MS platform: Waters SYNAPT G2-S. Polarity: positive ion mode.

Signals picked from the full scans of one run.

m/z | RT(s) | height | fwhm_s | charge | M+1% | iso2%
722.509 | 33 | 5.0e3 | 6 | - | - | -
287.090 | 34 | 2.9e3 | 5 | - | - | -
399.251 | 34 | 2.8e3 | 4 | - | - | -
758.220 | 34 | 2.7e3 | 5 | - | - | -
271.060 | 35 | 2.9e5 | 3 | 1 | 13 | 1
219.157 | 35 | 6.4e3 | 5 | - | - | -
229.016 | 35 | 6.3e3 | 3 | - | - | -
203.000 | 35 | 6.0e3 | 3 | - | - | -
259.096 | 35 | 4.2e3 | 3 | - | - | -
223.133 | 35 | 4.1e3 | 3 | - | - | -
209.154 | 35 | 3.1e3 | 5 | - | - | -
237.148 | 35 | 2.8e3 | 3 | - | - | -
191.143 | 35 | 2.8e3 | 3 | - | - | -
273.075 | 35 | 2.7e3 | 6 | - | - | -
216.138 | 37 | 3.0e5 | 4 | - | - | -
313.070 | 37 | 3.3e4 | 4 | - | - | -
202.121 | 37 | 1.4e4 | 4 | - | - | -
214.122 | 37 | 8.3e3 | 3 | 1 | 18 | -
145.088 | 37 | 7.8e3 | 3 | - | - | -
139.039 | 37 | 5.2e3 | 4 | - | - | -
188.107 | 37 | 4.8e3 | 6 | 1 | 17 | -
137.060 | 37 | 4.2e3 | 5 | - | - | -
167.106 | 37 | 3.8e3 | 3 | - | - | -
373.105 | 37 | 3.5e3 | 3 | - | - | -
255.065 | 38 | 7.3e5 | 4 | 1 | 12 | 1
323.058 | 38 | 1.3e5 | 4 | 1 | 12 | -
243.101 | 38 | 7.4e4 | 4 | 1 | 13 | -
123.044 | 38 | 7.0e4 | 4 | 1 | 7 | -
190.122 | 38 | 4.3e4 | 4 | - | - | -
285.075 | 38 | 3.0e4 | 4 | 1 | 14 | -
107.049 | 38 | 2.0e4 | 4 | 1 | 6 | -
133.065 | 38 | 1.9e4 | 4 | - | - | -
225.054 | 38 | 8.3e3 | 4 | - | - | -
211.169 | 38 | 7.9e3 | 3 | - | - | -
271.082 | 38 | 7.6e3 | 4 | - | - | -
199.075 | 38 | 4.5e3 | 4 | - | - | -
340.084 | 38 | 4.1e3 | 4 | - | - | -
227.070 | 38 | 3.4e3 | 4 | - | - | -
119.085 | 38 | 3.3e3 | 6 | - | - | -
234.149 | 39 | 1.7e5 | 4 | 1 | 12 | 1
175.148 | 39 | 8.5e3 | 4 | - | - | -
203.118 | 39 | 7.9e3 | 3 | - | - | -
193.158 | 39 | 6.5e3 | 3 | - | - | -
121.101 | 39 | 6.3e3 | 5 | - | - | -
176.107 | 39 | 4.4e3 | 4 | - | - | -
192.138 | 39 | 4.0e3 | 4 | - | - | -
105.070 | 39 | 3.4e3 | 5 | - | - | -
247.089 | 39 | 3.3e3 | 3 | - | - | -
165.054 | 39 | 3.3e3 | 4 | - | - | -
148.076 | 39 | 2.7e3 | 5 | - | - | -
164.070 | 40 | 4.6e4 | 3 | - | - | -
257.080 | 40 | 1.4e4 | 6 | 1 | 17 | -
124.076 | 40 | 1.1e4 | 3 | - | - | -
355.047 | 40 | 1.0e4 | 3 | - | - | -
230.118 | 40 | 7.8e3 | 6 | - | - | -
353.031 | 40 | 6.2e3 | 6 | - | - | -
149.059 | 40 | 6.0e3 | 11 | 1 | 12 | -
449.251 | 40 | 5.8e3 | 4 | - | - | -
275.091 | 40 | 4.3e3 | 3 | - | - | -
198.058 | 40 | 4.2e3 | 4 | - | - | -
193.049 | 40 | 3.4e3 | 4 | - | - | -
176.071 | 40 | 3.3e3 | 5 | - | - | -
134.060 | 41 | 4.3e5 | 3 | 1 | 7 | -
351.016 | 41 | 3.9e4 | 4 | 1 | 14 | -
106.065 | 41 | 2.6e4 | 3 | - | - | -
337.037 | 41 | 1.4e4 | 3 | - | - | -
118.065 | 41 | 6.1e3 | 10 | - | - | -
174.091 | 41 | 5.4e3 | 8 | - | - | -
246.112 | 41 | 4.6e3 | 8 | - | - | -
211.144 | 41 | 3.3e3 | 6 | - | - | -
133.052 | 41 | 2.8e3 | 4 | - | - | -
110.060 | 42 | 1.2e4 | 4 | - | - | -
177.102 | 42 | 1.0e4 | 3 | - | - | -
301.070 | 42 | 7.7e3 | 4 | - | - | -
116.050 | 42 | 4.6e3 | 3 | - | - | -
287.055 | 42 | 4.6e3 | 6 | 1 | 29 | -
160.076 | 42 | 3.0e3 | 11 | - | - | -
196.133 | 42 | 2.7e3 | 4 | - | - | -
792.588 | 43 | 1.0e5 | 3 | - | - | -
335.022 | 43 | 9.9e4 | 3 | - | - | -
346.168 | 43 | 9.0e4 | 3 | - | - | -
162.055 | 43 | 6.9e4 | 5 | 1 | 8 | -
285.075 | 43 | 4.3e4 | 3 | 1 | 14 | -
242.011 | 43 | 6.9e3 | 3 | - | - | -
196.097 | 43 | 4.8e3 | 6 | - | - | -
225.159 | 43 | 3.5e3 | 4 | - | - | -
284.330 | 43 | 2.7e3 | 3 | - | - | -
122.060 | 44 | 9.2e4 | 4 | 1 | 6 | -
202.017 | 44 | 7.9e4 | 4 | - | - | -
209.128 | 44 | 1.7e4 | 3 | - | - | -
166.086 | 44 | 1.4e4 | 4 | - | - | -
190.086 | 44 | 6.5e3 | 5 | - | - | -
128.107 | 44 | 5.9e3 | 4 | - | - | -
139.074 | 44 | 4.4e3 | 3 | - | - | -
153.090 | 44 | 4.1e3 | 3 | - | - | -
140.070 | 44 | 3.7e3 | 4 | - | - | -
165.127 | 44 | 2.8e3 | 9 | - | - | -
344.152 | 45 | 1.0e5 | 4 | 1 | 16 | -
327.200 | 45 | 4.9e4 | 3 | 1 | 14 | -
168.113 | 45 | 3.4e4 | 3 | 1 | 10 | -
175.126 | 45 | 1.7e4 | 3 | - | - | -
219.138 | 45 | 1.5e4 | 4 | - | - | -
133.086 | 45 | 1.5e4 | 3 | - | - | -
283.174 | 45 | 1.3e4 | 3 | - | - | -
237.123 | 45 | 1.3e4 | 3 | - | - | -
174.091 | 45 | 1.1e4 | 3 | - | - | -
379.167 | 45 | 1.0e4 | 3 | - | - | -
281.106 | 45 | 1.0e4 | 3 | - | - | -
382.257 | 45 | 9.6e3 | 3 | - | - | -
151.112 | 45 | 9.6e3 | 4 | - | - | -
268.154 | 45 | 9.2e3 | 4 | - | - | -
360.146 | 45 | 8.3e3 | 3 | - | - | -
177.112 | 45 | 8.1e3 | 3 | - | - | -
126.022 | 45 | 7.9e3 | 5 | - | - | -
154.097 | 45 | 7.5e3 | 4 | - | - | -
237.148 | 45 | 6.6e3 | 5 | - | - | -
349.182 | 45 | 6.5e3 | 5 | - | - | -
191.107 | 45 | 6.5e3 | 3 | - | - | -
153.054 | 45 | 6.4e3 | 4 | - | - | -
177.127 | 45 | 5.5e3 | 4 | - | - | -
133.101 | 45 | 5.4e3 | 5 | - | - | -
180.113 | 45 | 5.1e3 | 6 | - | - | -
290.141 | 45 | 4.9e3 | 5 | - | - | -
149.096 | 45 | 4.8e3 | 10 | - | - | -
146.060 | 45 | 4.7e3 | 6 | - | - | -
178.086 | 45 | 4.7e3 | 6 | - | - | -
313.070 | 45 | 4.7e3 | 6 | - | - | -
163.112 | 45 | 4.6e3 | 10 | - | - | -
316.120 | 45 | 4.5e3 | 4 | - | - | -
179.106 | 45 | 4.4e3 | 4 | - | - | -
145.101 | 45 | 4.4e3 | 7 | - | - | -
150.091 | 45 | 4.3e3 | 4 | - | - | -
235.133 | 45 | 4.3e3 | 5 | - | - | -
144.044 | 45 | 4.2e3 | 4 | - | - | -
137.096 | 45 | 4.2e3 | 5 | - | - | -
227.140 | 45 | 4.0e3 | 4 | - | - | -
216.138 | 45 | 4.0e3 | 4 | - | - | -
205.122 | 45 | 3.9e3 | 4 | - | - | -
239.149 | 45 | 3.8e3 | 5 | - | - | -
197.117 | 45 | 3.8e3 | 7 | - | - | -
191.143 | 45 | 3.7e3 | 4 | - | - | -
163.075 | 45 | 3.7e3 | 4 | - | - | -
109.101 | 45 | 3.6e3 | 6 | - | - | -
249.148 | 45 | 3.5e3 | 4 | - | - | -
165.091 | 45 | 3.5e3 | 5 | - | - | -
151.075 | 45 | 3.5e3 | 5 | - | - | -
251.165 | 45 | 3.4e3 | 5 | - | - | -
159.117 | 45 | 3.3e3 | 5 | - | - | -
135.080 | 45 | 3.3e3 | 5 | - | - | -
121.065 | 45 | 3.3e3 | 8 | - | - | -
147.117 | 45 | 3.2e3 | 9 | - | - | -
299.099 | 45 | 3.2e3 | 5 | - | - | -
126.055 | 45 | 3.2e3 | 4 | - | - | -
207.113 | 45 | 3.2e3 | 5 | - | - | -
217.122 | 45 | 3.1e3 | 5 | - | - | -
181.086 | 45 | 3.1e3 | 4 | - | - | -
233.154 | 45 | 3.0e3 | 5 | - | - | -
189.102 | 45 | 3.0e3 | 6 | - | - | -
235.169 | 45 | 3.0e3 | 4 | - | - | -
107.085 | 45 | 2.9e3 | 10 | - | - | -
169.098 | 45 | 2.9e3 | 6 | - | - | -
203.142 | 45 | 2.9e3 | 5 | - | - | -
330.174 | 45 | 2.9e3 | 5 | - | - | -
173.132 | 45 | 2.8e3 | 5 | - | - | -
131.085 | 45 | 2.8e3 | 6 | - | - | -
223.096 | 45 | 2.8e3 | 4 | - | - | -
221.153 | 45 | 2.7e3 | 6 | - | - | -
289.120 | 45 | 2.7e3 | 4 | - | - | -
215.142 | 45 | 2.7e3 | 5 | - | - | -
180.102 | 45 | 2.7e3 | 10 | - | - | -
410.180 | 46 | 1.4e5 | 3 | 1 | 18 | -
234.149 | 46 | 3.1e4 | 4 | - | - | -
298.200 | 46 | 1.6e4 | 3 | - | - | -
166.050 | 46 | 1.2e4 | 5 | - | - | -
402.283 | 46 | 8.9e3 | 4 | - | - | -
266.138 | 46 | 8.8e3 | 5 | 1 | 26 | -
198.123 | 46 | 8.5e3 | 5 | - | - | -
265.154 | 46 | 6.0e3 | 6 | - | - | -
356.242 | 46 | 5.9e3 | 3 | - | - | -
365.156 | 46 | 4.8e3 | 4 | - | - | -
211.108 | 46 | 3.8e3 | 9 | - | - | -
196.169 | 46 | 3.8e3 | 7 | - | - | -
358.258 | 46 | 3.8e3 | 4 | - | - | -
226.143 | 46 | 3.8e3 | 4 | - | - | -
189.127 | 46 | 3.8e3 | 7 | - | - | -
238.144 | 46 | 3.7e3 | 9 | - | - | -
242.174 | 46 | 3.7e3 | 5 | - | - | -
197.128 | 46 | 3.7e3 | 9 | - | - | -
409.183 | 46 | 3.6e3 | 5 | - | - | -
250.144 | 46 | 3.5e3 | 8 | - | - | -
231.139 | 46 | 3.3e3 | 4 | - | - | -
251.139 | 46 | 3.2e3 | 10 | - | - | -
135.117 | 46 | 2.9e3 | 15 | - | - | -
263.164 | 46 | 2.8e3 | 8 | - | - | -
218.117 | 46 | 2.8e3 | 7 | - | - | -
182.081 | 46 | 2.8e3 | 8 | - | - | -
261.128 | 46 | 2.8e3 | 6 | - | - | -
195.101 | 46 | 2.7e3 | 7 | - | - | -
265.179 | 46 | 2.7e3 | 7 | - | - | -
282.116 | 46 | 2.7e3 | 5 | - | - | -
245.095 | 47 | 3.0e4 | 5 | - | - | -
123.055 | 47 | 2.0e4 | 6 | 1 | 6 | 12
215.085 | 47 | 1.5e4 | 10 | 1 | 11 | -
127.039 | 47 | 1.4e4 | 10 | - | - | -
279.083 | 47 | 8.2e3 | 7 | - | - | -
239.139 | 47 | 7.0e3 | 7 | - | - | -
256.154 | 47 | 6.7e3 | 6 | - | - | -
167.081 | 47 | 5.1e3 | 9 | - | - | -
244.154 | 47 | 5.0e3 | 6 | - | - | -
330.227 | 47 | 4.8e3 | 5 | - | - | -
394.149 | 47 | 4.3e3 | 5 | - | - | -
134.096 | 47 | 4.3e3 | 10 | - | - | -
377.152 | 47 | 3.6e3 | 5 | - | - | -
278.136 | 47 | 3.5e3 | 6 | - | - | -
376.220 | 47 | 3.2e3 | 5 | - | - | -
137.107 | 47 | 3.0e3 | 9 | - | - | -
310.162 | 48 | 1.2e4 | 5 | 1 | 19 | -
398.252 | 48 | 9.1e3 | 6 | 1 | 22 | -
144.102 | 48 | 4.7e3 | 9 | - | - | -
325.150 | 48 | 4.2e3 | 5 | - | - | -
288.180 | 48 | 3.2e3 | 4 | - | - | -
240.159 | 48 | 3.2e3 | 11 | - | - | -
223.144 | 48 | 3.2e3 | 8 | - | - | -
250.093 | 48 | 2.8e3 | 6 | - | - | -
188.074 | 49 | 1.7e4 | 10 | 1 | 11 | 5
208.097 | 49 | 4.6e3 | 10 | - | - | -
236.091 | 49 | 2.8e3 | 11 | - | - | -
242.138 | 51 | 4.8e3 | 9 | - | - | -
281.149 | 51 | 3.6e3 | 10 | - | - | -
181.122 | 51 | 3.4e3 | 13 | - | - | -
153.066 | 53 | 6.8e4 | 16 | 1 | 7 | -
108.044 | 53 | 6.1e3 | 19 | 1 | 10 | -
136.039 | 54 | 1.7e5 | 16 | 1 | 6 | 1
154.050 | 54 | 2.7e4 | 16 | 1 | 7 | -
131.049 | 54 | 1.7e4 | 13 | 1 | 10 | -
103.054 | 54 | 1.3e4 | 13 | 1 | 9 | -
168.065 | 54 | 8.5e3 | 20 | 1 | 10 | -
270.169 | 55 | 1.1e4 | 18 | 1 | 19 | -
252.159 | 55 | 9.7e3 | 23 | - | - | -
253.155 | 55 | 3.4e3 | 22 | - | - | -
213.123 | 56 | 2.9e3 | 27 | 1 | 25 | -
309.144 | 57 | 2.6e3 | 21 | 1 | 32 | -
142.086 | 58 | 4.4e3 | 13 | 1 | 14 | -
154.086 | 59 | 2.8e3 | 16 | - | - | -
332.331 | 60 | 1.4e4 | 14 | - | - | -
181.097 | 60 | 5.9e3 | 27 | 1 | 13 | -
199.108 | 60 | 5.1e3 | 20 | - | - | -
360.362 | 61 | 5.0e3 | 16 | 1 | 24 | -
304.299 | 61 | 3.0e3 | 13 | 1 | 29 | -
166.123 | 63 | 4.2e3 | 25 | - | - | -
194.190 | 63 | 4.1e3 | 18 | 1 | 17 | -
333.334 | 63 | 3.7e3 | 15 | - | - | -
140.071 | 64 | 7.3e3 | 12 | 1 | 10 | -
140.082 | 65 | 2.1e4 | 23 | - | - | -
211.119 | 65 | 1.3e4 | 24 | 1 | 16 | -
154.097 | 65 | 9.5e3 | 23 | 1 | 12 | -
184.097 | 65 | 6.2e3 | 25 | - | - | -
183.113 | 65 | 6.1e3 | 14 | - | - | -
374.253 | 65 | 6.0e3 | 35 | 1 | 20 | -
125.071 | 65 | 5.6e3 | 17 | 1 | 10 | -
160.097 | 65 | 3.1e3 | 16 | - | - | -
297.144 | 67 | 6.0e3 | 32 | - | - | -
122.071 | 67 | 4.6e3 | 16 | - | - | -
167.092 | 68 | 3.5e4 | 16 | 1 | 9 | -
150.055 | 68 | 1.2e4 | 8 | - | - | -
152.070 | 68 | 3.1e3 | 19 | - | - | -
139.098 | 69 | 6.7e3 | 17 | 1 | 12 | -
301.065 | 69 | 4.3e3 | 8 | 1 | 17 | -
292.152 | 69 | 3.8e3 | 21 | - | - | -
278.136 | 69 | 3.1e3 | 20 | - | - | -
319.126 | 69 | 2.9e3 | 20 | 1 | 21 | -
246.133 | 69 | 2.7e3 | 22 | - | - | -
289.115 | 70 | 3.4e3 | 20 | - | - | -
235.118 | 77 | 1.3e4 | 19 | 1 | 16 | -
161.107 | 77 | 1.3e4 | 8 | 1 | 9 | -
252.120 | 79 | 4.6e3 | 19 | - | - | -
457.088 | 79 | 4.0e3 | 12 | 1 | 29 | -
266.137 | 79 | 3.9e3 | 21 | - | - | -
155.081 | 79 | 3.6e3 | 13 | - | - | -
230.092 | 79 | 3.3e3 | 8 | - | - | -
264.120 | 79 | 2.9e3 | 21 | - | - | -
327.047 | 79 | 2.8e3 | 8 | 1 | 14 | -
248.102 | 79 | 2.7e3 | 8 | - | - | -
311.073 | 80 | 1.1e4 | 8 | 1 | 16 | -
151.061 | 80 | 4.3e3 | 32 | - | - | -
409.182 | 80 | 4.2e3 | 17 | - | - | -
441.114 | 80 | 2.9e3 | 13 | - | - | -
144.081 | 80 | 2.7e3 | 9 | - | - | -
425.156 | 80 | 2.7e3 | 18 | - | - | -
136.062 | 81 | 1.4e4 | 11 | 1 | 6 | -
197.128 | 81 | 8.9e3 | 12 | - | - | -
268.103 | 81 | 7.9e3 | 30 | 1 | 18 | -
130.086 | 83 | 5.2e3 | 14 | 1 | 16 | -
127.039 | 83 | 3.3e3 | 24 | - | - | -
139.050 | 88 | 3.6e4 | 20 | 1 | 6 | -
150.055 | 88 | 5.6e3 | 11 | - | - | -
177.102 | 95 | 3.6e4 | 9 | 1 | 12 | -
116.107 | 97 | 5.8e3 | 7 | 1 | 6 | -
227.125 | 99 | 2.9e3 | 23 | - | - | -
149.107 | 102 | 9.2e4 | 6 | 1 | 8 | -
104.107 | 103 | 2.7e3 | 22 | - | - | -
184.063 | 104 | 7.4e3 | 24 | - | - | -
114.066 | 105 | 7.3e4 | 23 | 1 | 4 | 1
142.086 | 108 | 6.4e3 | 26 | 1 | 12 | -
112.050 | 110 | 5.5e3 | 45 | - | - | -
166.072 | 111 | 5.8e4 | 10 | 1 | 7 | -
366.154 | 111 | 9.2e3 | 46 | 1 | 22 | -
436.159 | 111 | 6.6e3 | 39 | 1 | 23 | 6
410.180 | 111 | 4.6e3 | 7 | 1 | 20 | -
383.111 | 111 | 4.1e3 | 42 | 1 | 27 | -
316.211 | 111 | 4.0e3 | 11 | 1 | 17 | -
190.050 | 112 | 1.0e4 | 18 | 1 | 11 | -
243.101 | 112 | 7.7e3 | 42 | 1 | 18 | 7
126.066 | 112 | 3.9e3 | 16 | - | - | -
149.046 | 112 | 3.8e3 | 9 | - | - | -
144.044 | 112 | 3.5e3 | 24 | - | - | -
179.118 | 113 | 3.5e3 | 7 | - | - | -
131.049 | 116 | 9.6e3 | 7 | 1 | 11 | -
103.054 | 116 | 7.1e3 | 8 | - | - | -
447.091 | 116 | 4.3e3 | 35 | 1 | 23 | -
271.060 | 116 | 3.1e3 | 32 | 1 | 17 | -
279.133 | 116 | 2.8e3 | 33 | - | - | -
174.148 | 117 | 6.0e3 | 13 | - | - | -
130.122 | 120 | 2.7e4 | 5 | 1 | 8 | -
183.112 | 120 | 7.4e3 | 7 | 1 | 11 | -
112.112 | 120 | 6.6e3 | 5 | 1 | 8 | -
179.081 | 121 | 2.9e3 | 14 | - | - | -
227.102 | 121 | 2.8e3 | 13 | 1 | 15 | -
166.086 | 123 | 4.1e3 | 6 | 1 | 16 | -
159.051 | 124 | 5.2e3 | 20 | - | - | -
317.095 | 124 | 4.6e3 | 14 | 1 | 13 | -
165.102 | 125 | 6.3e4 | 8 | 1 | 8 | 1
334.121 | 129 | 3.2e3 | 20 | 1 | 14 | -
297.144 | 131 | 3.6e3 | 28 | - | - | -
130.123 | 133 | 6.8e3 | 7 | 1 | 7 | -
112.112 | 133 | 4.1e3 | 6 | 1 | 9 | -
270.170 | 134 | 4.0e3 | 8 | 1 | 16 | -
252.159 | 134 | 3.7e3 | 8 | - | - | -
377.145 | 136 | 6.1e3 | 35 | - | - | -
118.065 | 137 | 8.1e3 | 10 | 1 | 11 | -
179.118 | 138 | 4.3e3 | 4 | - | - | -
105.033 | 139 | 7.4e3 | 8 | 1 | 10 | -
180.065 | 139 | 3.0e3 | 8 | - | - | -
138.055 | 140 | 1.6e4 | 12 | 1 | 7 | -
160.133 | 140 | 5.5e3 | 24 | 1 | 11 | -
130.065 | 141 | 9.0e3 | 9 | 1 | 10 | -
200.128 | 142 | 5.0e3 | 6 | 1 | 17 | -
233.092 | 142 | 3.1e3 | 8 | 1 | 15 | -
170.081 | 146 | 5.3e3 | 11 | 1 | 11 | -
148.133 | 148 | 4.8e3 | 7 | - | - | -
104.107 | 151 | 1.4e4 | 6 | 1 | 6 | -
150.091 | 154 | 7.7e3 | 16 | 1 | 14 | -
138.055 | 156 | 1.0e4 | 7 | 1 | 8 | -
195.113 | 156 | 3.0e3 | 6 | 1 | 12 | -
336.053 | 156 | 3.0e3 | 23 | - | - | -
338.050 | 158 | 6.4e3 | 22 | - | - | -
497.058 | 158 | 3.6e3 | 23 | 1 | 31 | -
340.046 | 159 | 5.0e3 | 22 | - | - | -
446.052 | 160 | 7.5e3 | 23 | 1 | 31 | 58
444.055 | 160 | 6.1e3 | 23 | - | - | -
499.055 | 161 | 4.8e3 | 23 | 1 | 30 | 73
391.052 | 161 | 2.6e3 | 23 | - | - | -
366.154 | 163 | 4.3e4 | 5 | 1 | 18 | -
297.144 | 163 | 1.1e4 | 5 | 1 | 16 | -
190.122 | 163 | 5.2e3 | 5 | - | - | -
177.054 | 163 | 4.7e3 | 5 | - | - | -
126.066 | 163 | 3.9e3 | 6 | - | - | -
255.133 | 163 | 3.4e3 | 4 | - | - | -
239.139 | 163 | 3.3e3 | 5 | - | - | -
259.096 | 163 | 3.2e3 | 6 | - | - | -
187.123 | 163 | 2.9e3 | 6 | - | - | -
192.102 | 164 | 8.5e3 | 7 | 1 | 15 | -
150.077 | 164 | 5.1e3 | 6 | - | - | -
245.113 | 164 | 4.1e3 | 9 | 1 | 17 | -
310.165 | 164 | 3.0e3 | 21 | - | - | -
279.133 | 165 | 2.7e4 | 7 | 1 | 15 | -
175.123 | 165 | 2.2e4 | 4 | 1 | 11 | -
237.123 | 165 | 1.8e4 | 6 | 1 | 14 | -
251.139 | 165 | 1.1e4 | 7 | 1 | 19 | -
219.113 | 165 | 9.0e3 | 6 | 1 | 13 | -
148.112 | 165 | 8.2e3 | 6 | 1 | 12 | -
299.159 | 165 | 8.0e3 | 4 | - | - | -
319.126 | 165 | 7.2e3 | 5 | 1 | 16 | -
191.118 | 165 | 7.2e3 | 8 | 1 | 13 | -
134.096 | 165 | 6.6e3 | 6 | 1 | 10 | -
266.139 | 165 | 4.1e3 | 28 | - | - | -
177.102 | 165 | 3.9e3 | 21 | - | - | -
261.123 | 165 | 3.4e3 | 6 | - | - | -
445.112 | 165 | 3.2e3 | 4 | - | - | -
233.128 | 165 | 3.1e3 | 7 | - | - | -
146.096 | 165 | 2.7e3 | 4 | - | - | -
310.176 | 165 | 2.6e3 | 4 | - | - | -
124.076 | 166 | 7.1e3 | 12 | - | - | -
316.211 | 166 | 3.7e3 | 9 | 1 | 23 | -
146.060 | 169 | 4.7e3 | 9 | 1 | 10 | -
383.112 | 170 | 1.6e4 | 6 | 1 | 22 | 4
123.044 | 170 | 6.9e3 | 7 | - | - | -
308.104 | 170 | 5.6e3 | 6 | - | - | -
419.132 | 170 | 4.8e3 | 6 | 1 | 24 | -
107.049 | 170 | 3.4e3 | 11 | - | - | -
